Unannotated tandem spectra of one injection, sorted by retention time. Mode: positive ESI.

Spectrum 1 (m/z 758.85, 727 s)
266.84 7
280.87 4
298.44 100
299.54 13
354.66 5
355.76 4
358.44 18
428.76 36
429.80 10
502.66 82
503.69 18
740.73 5

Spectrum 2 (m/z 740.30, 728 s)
582.13 25
625.69 22
725.95 15
740.23 100

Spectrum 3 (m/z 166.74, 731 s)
70.76 5
83.70 3
96.70 3
104.88 6
105.92 2
110.68 5
119.63 2
120.90 3
124.62 4
133.81 2
134.56 3
138.78 3
147.62 4
148.73 40
149.81 8
152.70 3
165.04 3
166.87 100

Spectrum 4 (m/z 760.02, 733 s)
268.69 8
280.90 8
298.52 100
299.64 60
300.56 24
354.82 8
355.84 6
356.89 8
358.41 28
360.50 8
414.72 6
428.81 23
429.81 30
430.77 16
502.67 49
503.73 60
504.69 43
741.34 11

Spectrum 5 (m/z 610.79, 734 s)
238.39 5
284.62 7
298.65 12
354.74 100
355.75 37
370.71 11
371.54 6
386.65 5
592.65 8

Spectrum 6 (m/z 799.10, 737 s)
324.40 25
364.89 25
425.82 20
428.08 39
459.85 24
516.74 43
528.85 13
591.04 6
610.18 39
632.47 50
647.18 41
738.96 100
741.95 30
758.39 35
770.51 27
780.34 7
784.43 59
798.87 82

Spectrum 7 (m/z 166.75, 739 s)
71.39 2
83.72 3
104.68 4
106.80 6
108.77 8
120.74 5
124.77 3
138.97 6
148.71 56
152.63 4
165.22 7
166.82 100

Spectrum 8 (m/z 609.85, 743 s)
238.54 4
284.58 16
298.40 14
354.74 100
370.66 6
372.02 6
488.67 5
576.62 4
609.84 11

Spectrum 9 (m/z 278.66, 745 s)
119.62 18
146.78 10
148.88 63
166.59 53
186.63 9
192.74 13
200.04 16
204.44 100
236.93 27
242.88 20
245.65 20
246.82 7
250.67 13
259.69 20
260.57 39
261.90 17
262.96 26
278.88 66

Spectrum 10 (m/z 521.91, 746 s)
297.48 6
333.70 5
351.23 13
395.58 69
409.57 100
505.67 4
521.91 10

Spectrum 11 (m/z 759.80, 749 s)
266.80 5
280.72 8
296.73 5
297.72 8
298.52 100
299.50 61
300.45 14
342.16 5
358.60 20
359.52 10
360.48 9
428.72 29
429.76 33
430.69 6
502.74 48
503.71 90
504.78 13
741.53 8

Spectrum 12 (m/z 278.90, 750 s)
115.94 4
148.85 18
165.87 17
166.63 23
204.51 100
205.79 4
209.94 4
228.45 6
232.85 9
259.60 6
260.78 22
262.11 6
264.33 6
279.00 41

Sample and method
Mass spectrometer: LCQ Advantage
Sample: run type: medium control; treatment: taurolithocholic acid (TLCA)
Project: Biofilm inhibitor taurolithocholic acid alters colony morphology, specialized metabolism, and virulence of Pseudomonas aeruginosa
